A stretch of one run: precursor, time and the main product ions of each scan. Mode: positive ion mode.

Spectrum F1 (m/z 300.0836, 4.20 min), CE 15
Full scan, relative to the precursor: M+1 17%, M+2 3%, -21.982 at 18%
108.9602 18
109.9841 25
114.9592 17
116.9780 42
123.9979 21
132.9020 17
133.1056 16
136.9709 18
143.0848 25
144.0856 14
148.9285 14
153.0225 23
155.0513 16
155.9872 14
156.0791 20
160.0776 19
164.9963 16
180.0527 14
180.0819 19
186.0795 39
195.0845 16
195.9921 16
199.0896 14
200.0969 17
201.1005 32
202.1035 20
211.0871 19
212.9777 18
227.0835 20
228.0887 17
229.0908 29
229.1015 14
243.1114 100
244.1199 41
263.0554 14
282.0733 14

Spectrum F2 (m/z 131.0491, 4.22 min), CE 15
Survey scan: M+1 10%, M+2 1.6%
113.4983 42
115.0559 100
128.0485 48

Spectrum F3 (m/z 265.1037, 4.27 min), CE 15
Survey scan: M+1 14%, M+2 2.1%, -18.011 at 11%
112.9881 27
115.0493 41
118.9206 54
119.0870 51
128.0614 29
130.0526 29
132.0939 33
133.9108 100
133.9162 40
136.9902 41
137.0585 51
140.0060 32
144.0901 30
147.0117 33
150.9142 59
151.8933 48
151.9226 36
160.0836 51
163.1268 34
167.0356 71
168.0947 45
174.0307 84
177.0255 37
179.0845 38
180.2152 48
193.0469 71
193.0943 36
204.1000 41
207.1022 27
209.0520 27
210.8905 27
221.1236 29
224.0720 37
227.0569 32
250.0429 36
265.1007 54

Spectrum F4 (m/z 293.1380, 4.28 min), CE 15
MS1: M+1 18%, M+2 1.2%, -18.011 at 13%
105.0729 36
106.1261 37
108.0508 46
109.9811 34
115.0565 42
119.0904 31
122.0223 39
124.0485 39
127.0440 54
127.8869 49
133.9031 54
133.9808 42
139.0406 51
139.0767 36
147.0828 64
147.0939 34
149.9077 46
151.0499 54
151.0779 39
151.9954 52
159.8745 61
159.9973 63
161.0589 34
165.0189 31
166.9307 100
167.9211 60
179.0685 37
189.0000 37
197.0822 55
198.0837 76
209.1074 46
224.0714 39
228.0763 46
231.0638 43
251.7658 36
253.0731 61

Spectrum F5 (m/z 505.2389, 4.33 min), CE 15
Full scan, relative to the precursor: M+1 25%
119.9033 1
171.0511 1
185.0424 12
186.9922 1
226.0476 1
228.2224 1
238.0381 1
245.0882 1
256.7982 1
264.1875 1
274.1552 1
293.0095 1
296.0766 1
321.3058 1
328.9130 1
331.1873 9
332.1841 1
332.1953 2
343.1875 9
343.9150 1
344.1895 1
355.2710 1
367.0797 1
393.0639 1
404.2499 1
411.2266 1
442.1812 1
446.3802 1
448.1943 1
451.3044 1
459.7564 1
472.0163 1
483.0493 1
483.5107 1
501.8935 1
505.2383 100

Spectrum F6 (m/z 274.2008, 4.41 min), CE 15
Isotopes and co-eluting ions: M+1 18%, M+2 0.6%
113.0955 51
115.0500 33
116.9486 33
119.0817 35
128.0616 31
129.0770 42
130.0477 79
130.9120 33
131.0836 32
132.9040 33
144.1014 93
147.0702 31
149.0648 42
151.9227 43
157.0769 60
159.0517 43
162.0546 49
166.0804 65
170.0798 42
170.0946 38
171.0817 62
173.0770 44
176.0399 75
182.1748 74
185.1309 31
186.1056 36
192.9567 32
195.0477 32
195.9127 100
197.1266 53
199.1411 90
215.9785 42
229.1933 57
232.0967 31
232.1762 67
274.2005 62

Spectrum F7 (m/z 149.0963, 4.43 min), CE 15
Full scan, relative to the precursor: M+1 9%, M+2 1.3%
130.0646 58
132.6779 100
149.0943 42

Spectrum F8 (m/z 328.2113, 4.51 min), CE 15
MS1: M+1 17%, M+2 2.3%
105.0677 19
105.0724 28
107.0831 16
107.0873 44
107.0917 37
116.0613 17
119.0029 20
121.9879 19
123.0074 19
124.0068 100
126.9708 46
129.0711 19
131.0468 18
131.0873 17
135.1148 19
149.0988 20
151.0746 19
159.1203 20
161.0592 16
169.0667 15
177.1259 16
185.0216 46
191.0759 19
193.0858 18
203.1089 26
204.0382 16
207.0676 20
209.8727 27
211.0745 18
212.0409 18
213.1305 20
227.8824 19
230.1248 19
236.1414 20
252.0889 17
293.1393 25

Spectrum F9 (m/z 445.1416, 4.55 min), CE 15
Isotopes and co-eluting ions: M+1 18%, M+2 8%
123.0111 19
126.0580 20
137.0591 18
139.0430 42
151.0081 19
153.0571 46
154.0609 13
155.0409 13
159.1121 15
169.0545 100
171.0677 23
173.9580 13
193.0886 13
207.0497 16
207.1041 18
214.0251 21
221.0764 15
226.0894 15
240.0921 18
251.0926 66
264.8017 15
269.0783 18
269.1070 93
271.1287 22
272.1191 22
272.1451 13
273.1048 35
273.1183 18
278.0582 15
280.9206 13
299.9449 31
323.1219 30
339.1064 29
367.0682 14
405.9723 25
427.1184 13

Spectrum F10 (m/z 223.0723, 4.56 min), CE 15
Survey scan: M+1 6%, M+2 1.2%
105.0704 71
114.0383 56
115.0558 100
116.0590 91
122.9559 55
126.9702 47
133.9162 64
135.9875 86
137.0068 37
143.0030 78
144.9905 42
149.0765 39
152.0641 39
152.9838 39
160.9868 37
162.0142 47
162.0409 39
162.0503 81
166.9360 56
167.0899 88
176.0142 96
184.9884 47
185.0574 66
193.0096 64

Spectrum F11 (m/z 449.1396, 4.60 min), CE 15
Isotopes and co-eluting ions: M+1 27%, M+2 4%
141.0697 4
196.0973 5
199.0211 4
233.9923 3
259.0058 4
270.2799 7
273.1110 100
274.1130 7
275.1138 6
275.1212 8
275.1530 3
276.0805 3
276.2345 3
277.1395 6
290.9740 5
294.9523 5
309.1395 5
325.3146 3
360.1065 4
445.7451 5
449.1429 7

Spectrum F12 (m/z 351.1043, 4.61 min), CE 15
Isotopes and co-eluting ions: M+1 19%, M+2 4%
105.0682 71
124.9892 40
132.0587 78
142.0825 78
145.0663 49
147.0117 46
150.9893 44
156.0814 33
159.9953 64
160.0762 56
162.9848 84
163.0224 42
171.8601 78
177.0185 53
186.9987 42
194.8934 38
199.0218 69
202.8280 49
210.0227 58
210.0319 36
211.0072 36
211.0440 100
214.8284 58
216.0615 71
230.1195 38
238.8121 98
241.1009 36
254.8662 47
256.0819 64
267.0909 38
284.7915 36
289.1389 62
290.1022 78
293.1832 82
314.2332 42
317.1086 40

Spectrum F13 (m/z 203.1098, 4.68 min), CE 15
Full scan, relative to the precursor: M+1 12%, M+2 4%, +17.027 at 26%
103.0551 46
104.9563 59
107.0835 39
128.0617 50
133.0154 38
133.1035 48
151.0728 48
158.1399 100
174.0358 32
177.1288 29
192.0226 38
199.0662 66

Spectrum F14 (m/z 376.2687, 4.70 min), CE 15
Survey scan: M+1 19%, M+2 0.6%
119.0876 100
131.0827 61
133.0780 43
143.0532 40
151.0297 39
151.9227 43
155.9773 59
158.1049 45
159.1132 51
160.0504 39
161.1311 39
163.0761 80
181.9873 41
194.9988 49
195.1154 39
211.9943 53
213.0896 39
224.8310 59
229.0156 67
237.1672 49
252.0653 39
253.0969 41
257.0936 53
266.9704 68
268.1829 49
268.8060 65
269.0878 49
273.8423 57
274.1498 41
286.9691 47
304.7902 45
322.8258 47
340.2104 53
359.0833 51
366.7266 57
376.2706 75

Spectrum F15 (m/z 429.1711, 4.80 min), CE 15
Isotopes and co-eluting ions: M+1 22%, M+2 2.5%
133.0654 3
137.0275 3
148.9915 4
155.9030 3
166.0029 3
175.1898 5
197.1002 4
209.0835 9
231.1008 4
235.0868 3
238.1291 3
243.7858 3
253.1406 100
253.2150 5
254.1406 10
254.1476 7
255.1419 3
277.2424 4
279.9085 3
290.1083 4
324.1381 4
349.0920 3
359.7349 4
376.4186 4
383.1012 3
383.1626 3
400.9061 11
406.3491 4
429.1703 7

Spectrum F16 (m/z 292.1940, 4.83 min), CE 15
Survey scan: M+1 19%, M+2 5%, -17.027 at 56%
115.0558 39
118.9187 46
119.0850 52
124.9924 100
128.0632 78
131.0490 52
133.0653 43
134.9892 43
136.0390 70
138.0372 54
144.8709 41
148.9680 67
151.0505 59
154.0637 39
162.1363 96
163.0564 48
168.0558 74
172.0917 46
174.0677 57
179.1416 56
184.1163 57
189.0533 48
191.0365 48
192.9596 46
204.1074 76
206.9979 41
209.0868 43
219.0291 72
229.0885 46
231.0284 63
232.1085 48
262.1222 65
265.0558 48
275.0945 50
276.1981 61
288.1516 52

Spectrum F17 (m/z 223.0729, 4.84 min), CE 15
100.0246 39
101.9076 74
101.9515 74
108.0440 92
114.0134 39
117.0712 100
119.9677 68
121.0632 50
121.1028 45
134.0681 47
134.8964 100
138.0166 68
139.0070 39
149.9039 63
150.9135 66
151.9210 71
160.9102 71
169.0877 84
169.0978 47
169.9315 45
182.0818 76
197.0986 50
199.1237 45
207.0335 39

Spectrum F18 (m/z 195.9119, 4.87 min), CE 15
117.0713 24
121.0687 40
128.0622 100
131.1342 49
133.0193 25
140.9545 25
143.0881 20
149.0282 43
154.9575 37
156.0631 28
158.0745 45
158.0863 32
166.0706 22
166.0772 27
168.0630 56

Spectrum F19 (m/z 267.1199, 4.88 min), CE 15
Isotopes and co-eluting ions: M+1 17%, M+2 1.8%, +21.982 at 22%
105.0716 32
114.9526 32
117.0738 51
118.0651 41
125.0966 47
128.0592 41
132.9046 76
137.8904 46
143.0844 31
144.9205 29
145.1010 46
149.0304 31
149.1551 53
149.9008 38
149.9063 31
150.0300 60
156.8650 32
157.0898 34
165.1367 31
166.9278 44
167.0634 47
168.0592 47
170.0571 34
180.0851 53
192.9289 43
193.9874 28
197.1320 51
197.8845 38
198.7946 63
208.0949 35
225.0168 31
227.1143 100
236.0071 43
247.0692 35
252.0384 32
254.1219 35

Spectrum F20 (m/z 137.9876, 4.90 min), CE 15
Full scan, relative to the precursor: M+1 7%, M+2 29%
119.0485 100

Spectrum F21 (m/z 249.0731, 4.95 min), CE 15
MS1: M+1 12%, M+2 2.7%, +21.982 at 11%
116.0566 18
120.0804 22
129.0646 11
131.9146 28
132.9061 100
134.1363 8
134.9222 16
136.9295 7
140.9116 6
143.0845 14
146.9918 7
147.0807 11
148.1132 22
149.9062 88
150.1065 7
150.9088 9
150.9179 37
150.9688 13
166.0522 8
166.1268 16
167.9156 50
167.9195 22
177.0757 7
179.9205 11
184.9441 6
189.0555 21
190.0625 7
190.9341 31
195.0677 8
196.9733 13
199.1464 7
205.0863 8
205.1255 15
206.0831 6
235.1027 7
237.1605 9

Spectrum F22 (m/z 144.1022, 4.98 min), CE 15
105.0730 100
116.0637 38
119.0870 35
144.1044 92

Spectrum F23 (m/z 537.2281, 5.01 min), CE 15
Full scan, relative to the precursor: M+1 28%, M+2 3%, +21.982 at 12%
119.0838 4
221.0047 4
285.1885 3
294.6765 6
319.9665 3
343.1870 35
344.1812 4
344.1906 5
361.1971 100
362.1995 16
373.7227 3
537.2280 9

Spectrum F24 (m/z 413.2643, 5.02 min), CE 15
119.0833 37
123.1185 24
127.8681 34
140.9600 28
145.0978 26
149.0915 28
149.0977 100
149.1319 31
149.1590 30
154.0773 25
167.0865 27
175.1130 29
193.0809 26
197.9491 23
207.0612 24
209.0252 33
217.1010 38
219.0145 32
223.1699 46
233.1124 31
237.1110 81
249.8360 31
254.9000 71
255.0979 55
259.0960 28
264.0399 26
275.0951 39
275.1266 33
293.8255 23
299.9759 69
311.8358 31
327.1073 28
373.0933 23
399.6600 45
400.9692 47
413.2596 51

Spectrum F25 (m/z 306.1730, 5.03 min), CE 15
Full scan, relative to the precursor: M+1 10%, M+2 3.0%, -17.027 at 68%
124.1196 9
136.8790 8
144.9354 8
151.9039 9
160.1145 12
162.0898 11
164.1247 18
165.0527 7
166.0818 10
180.1039 17
184.8835 17
185.0606 9
185.0807 11
186.0887 10
187.0103 7
190.7814 8
201.0577 9
204.0563 8
207.8765 11
208.8799 11
209.8721 100
210.8810 10
213.1288 8
225.8906 11
227.8796 33
227.8849 25
237.0390 9
246.1415 13
250.9036 18
252.0292 8
265.1261 7
268.9069 14
268.9131 16
269.0642 7
277.0379 13
291.1545 14

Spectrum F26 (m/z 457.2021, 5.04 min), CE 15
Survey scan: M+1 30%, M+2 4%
120.9768 5
123.9992 3
126.9705 4
133.9846 4
155.0581 3
160.9524 5
165.0918 3
171.1158 3
176.9950 5
191.8615 3
203.1488 3
224.0257 3
253.0551 5
256.9842 3
261.1069 3
265.0937 6
281.1708 100
282.1767 18
283.1239 3
283.1816 5
288.0808 4
294.9730 3
300.0669 4
304.1229 6
305.2585 5
310.8024 8
335.0125 4
341.0919 4
351.0533 3
356.1013 6
370.0685 5
379.1340 6
384.0984 4
425.2230 3

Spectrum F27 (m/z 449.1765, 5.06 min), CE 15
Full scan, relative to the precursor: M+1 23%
100.1111 1
103.0535 1
115.0602 1
119.9625 1
123.0438 4
130.0480 1
138.0908 1
164.9197 1
191.8530 1
212.1596 1
212.7832 1
215.8162 2
218.0870 2
225.0900 1
229.0654 1
244.0077 1
249.9208 1
258.1164 1
273.1076 1
274.1490 1
276.1599 20
277.1442 1
277.1640 1
280.7534 1
281.0013 1
287.1277 1
342.6695 1
349.1560 1
360.6774 1
374.1461 1
377.3267 1
388.0234 1
412.1871 1
420.4728 1
422.4244 1
449.1758 100

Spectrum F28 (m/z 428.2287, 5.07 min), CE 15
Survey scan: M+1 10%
138.0414 3
139.8845 4
140.9639 4
144.9827 3
180.1023 9
181.0792 13
181.1049 4
190.8459 6
209.0669 14
209.0724 8
210.0712 5
212.0825 3
215.0719 3
219.1329 5
227.0847 4
233.1524 9
233.1577 11
236.1119 6
237.0634 6
251.1240 9
253.1404 7
254.0145 4
282.9728 5
297.0964 4
313.1502 4
321.1574 3
323.2725 4
326.7491 4
351.1449 3
359.0356 4
359.1306 3
368.0664 4
407.1258 4
417.7016 4
428.2245 100
428.2337 100

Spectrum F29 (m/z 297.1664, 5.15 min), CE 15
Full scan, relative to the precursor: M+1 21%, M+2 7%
108.9897 38
108.9967 49
110.0725 45
110.9731 72
119.0571 36
124.9683 34
132.9015 51
133.9042 43
140.0590 34
161.1089 87
164.1077 40
166.9346 36
167.9149 47
179.0596 38
179.9363 36
185.1339 100
187.0070 45
188.9575 49
191.0705 47
194.9075 40
195.0690 83
200.0640 60
200.0752 81
209.0979 45
209.8785 40
211.1484 43
213.1627 60
214.0576 40
225.1359 64
232.0849 40
244.8313 47
254.0261 51
261.8322 60
267.0030 62
273.8858 43
294.8344 45

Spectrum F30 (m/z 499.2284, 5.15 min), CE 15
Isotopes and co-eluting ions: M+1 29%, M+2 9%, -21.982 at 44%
107.0489 4
123.9371 3
126.9847 3
132.9917 3
143.0845 4
143.9591 3
159.1198 3
172.9995 5
177.0917 3
192.0469 4
198.9590 4
207.0808 3
210.0986 7
217.0340 4
238.0117 3
241.0871 5
242.0912 5
260.8676 3
283.0625 3
290.8269 4
290.8518 6
305.1165 4
307.1567 4
317.0367 4
319.0565 4
325.1938 13
327.1800 4
335.7505 6
339.0063 4
363.0952 8
366.9679 4
402.0201 4
452.6949 8
459.1373 5
473.8227 4
499.2244 100

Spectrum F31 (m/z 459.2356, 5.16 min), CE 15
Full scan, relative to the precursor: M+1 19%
114.0249 53
122.9890 26
145.1034 85
157.0510 20
179.0540 24
189.9956 20
204.8344 26
208.8508 20
212.0832 33
217.0156 24
219.0656 29
221.0519 32
235.9568 24
236.9954 35
256.8659 20
259.0423 21
265.0959 24
265.1588 27
281.1713 28
282.9377 44
283.1077 100
285.0406 30
285.0458 38
285.1139 28
286.1518 25
287.1187 36
306.1596 24
308.0682 20
310.3364 28
325.1274 20
325.9412 27
326.2789 33
352.7585 28
353.0436 26
355.7090 37
357.9246 37

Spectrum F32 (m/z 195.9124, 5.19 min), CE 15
100.0310 40
108.0451 34
110.1463 60
115.1044 40
117.0689 38
117.9677 32
118.1165 38
120.9533 32
130.0102 40
135.9453 34
143.0905 47
158.0952 53
158.9633 45
161.8518 30
164.8175 64
164.8687 30
174.9713 49
177.0125 74
179.9879 72
184.1134 55
186.8026 83
189.9115 100
189.9931 32

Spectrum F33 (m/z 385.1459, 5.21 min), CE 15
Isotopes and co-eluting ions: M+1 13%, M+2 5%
115.0558 78
124.0812 43
134.9441 41
149.0593 78
156.0237 98
164.0461 60
167.0062 67
175.1521 39
182.0714 70
189.8684 96
190.0075 59
193.1570 65
198.0574 87
211.0778 54
211.1694 59
212.8406 57
213.0542 57
213.0638 52
215.0801 63
215.9899 41
217.8662 41
226.1351 80
238.1237 52
247.8353 41
253.3195 72
254.8454 61
270.0787 50
306.0469 54
309.1260 100
320.0244 48
335.0821 63
338.1375 41
343.1920 52
351.3135 61
361.0760 61
385.1487 57

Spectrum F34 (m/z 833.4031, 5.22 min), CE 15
227.9204 38
267.0282 69
280.0319 40
301.0321 58
320.2499 100
331.1539 35
354.9228 56
356.0106 62
424.8166 48
462.0014 29
480.7316 60
501.3888 29
507.0252 38
507.0704 44
507.7864 31
536.1813 40
579.1514 50
602.0709 85
633.6021 50
644.9245 69
653.0756 54
657.3526 33
668.1570 33
690.1868 31
690.9384 85
696.2077 40
697.9919 56
698.2890 35
716.3438 48
755.2264 94
756.0768 38
772.6269 31
785.0595 48
798.1725 29
801.3984 35
822.7104 35

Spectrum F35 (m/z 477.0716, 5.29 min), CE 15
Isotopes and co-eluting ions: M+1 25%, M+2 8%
128.8834 7
144.0876 6
153.0221 9
201.9947 10
203.0309 7
203.9887 5
206.0828 7
210.0154 8
215.9991 7
217.0154 6
219.9974 5
223.1058 5
235.0009 6
241.0159 10
250.8507 6
253.1956 12
259.1042 6
265.0174 18
283.0260 48
283.0329 21
286.0701 6
287.2972 5
301.0367 100
301.0430 39
301.0738 8
302.0375 26
303.0935 6
303.1429 5
303.1888 8
316.1526 5
341.9059 6
357.0251 6
404.1555 6
405.6606 6
435.3220 6
447.1644 5

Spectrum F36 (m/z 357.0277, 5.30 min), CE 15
105.0660 41
109.0753 46
132.0898 41
141.0734 46
164.8726 39
171.0006 33
176.9678 36
179.0188 61
180.0840 31
181.1332 49
189.8693 39
198.0335 31
199.1102 41
199.9962 36
202.9845 100
203.0009 36
209.1139 48
211.0429 43
225.1261 39
226.0049 46
242.0487 39
248.1768 82
249.1176 39
251.8288 31
252.8953 48
252.9647 49
261.8959 38
262.0172 46
265.0519 34
269.9972 49
274.0558 38
279.8643 34
280.1017 46
281.0428 29
282.0768 56
325.1826 67

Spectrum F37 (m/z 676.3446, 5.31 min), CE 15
122.0610 64
129.1031 64
157.0964 52
162.0874 30
180.1022 43
194.0100 29
194.0815 48
233.1014 41
242.1065 30
278.1273 34
282.0336 34
314.1955 29
334.9801 29
346.0970 32
360.0451 39
363.7980 43
369.1819 59
386.7201 36
395.1075 39
457.0517 29
465.3991 39
477.1061 46
479.9172 39
510.2808 32
529.9102 38
555.3237 43
555.9624 34
562.7056 32
563.2406 70
564.3371 100
584.0483 36
621.7803 52
622.8762 57
627.3679 50
660.3060 54
668.2554 59

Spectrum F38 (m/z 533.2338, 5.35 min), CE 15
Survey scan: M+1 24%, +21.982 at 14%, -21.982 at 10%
120.9706 8
130.0647 12
135.1127 9
160.1104 11
180.0992 19
196.0807 11
197.1383 13
199.0239 9
245.0126 11
284.8288 8
288.7907 10
295.0443 14
311.1992 9
314.9956 10
330.0047 9
354.0853 9
357.1494 11
357.1743 9
357.1990 100
357.2099 36
357.2582 23
358.2013 14
358.2159 45
359.0753 13
369.0938 11
384.9059 18
395.2160 14
399.0575 22
405.1283 18
410.9723 11
415.4061 18
457.2095 21
470.7592 11
492.1506 9
526.2122 11
533.2327 92

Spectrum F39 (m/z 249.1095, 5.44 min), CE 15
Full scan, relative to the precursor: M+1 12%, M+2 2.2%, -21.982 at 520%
107.0486 14
107.0671 7
116.0566 8
119.0875 8
130.0782 16
132.0838 12
132.9038 100
132.9531 7
133.9040 11
133.9112 7
135.1030 6
138.0738 10
145.1016 6
149.9066 72
150.9118 8
151.0784 14
151.9200 10
152.0632 6
157.0773 7
158.0804 6
162.0090 12
164.0309 6
167.9192 41
167.9356 6
168.9356 6
177.1264 6
179.0849 7
182.0717 10
189.1137 10
193.1046 6
202.0785 9
203.1155 6
206.0902 10
208.0303 8
209.1326 11
217.1250 7

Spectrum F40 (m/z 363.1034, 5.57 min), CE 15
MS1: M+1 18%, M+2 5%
100.9679 22
101.9775 24
123.0395 24
124.9705 52
126.0229 85
158.0681 23
162.9845 38
166.0620 31
167.9164 36
170.9949 41
197.9959 41
206.0236 30
209.0110 52
223.8215 27
225.0801 33
226.9968 23
228.1035 31
233.0690 27
233.0877 26
235.0209 33
247.0108 36
262.9616 47
267.0404 22
268.0688 25
275.2063 36
277.0487 30
277.0711 100
277.7135 24
287.8398 30
301.1269 41
302.1212 30
309.0012 52
312.1377 30
322.0609 46
348.1641 26
350.2316 25

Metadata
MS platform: Waters SYNAPT G2-S
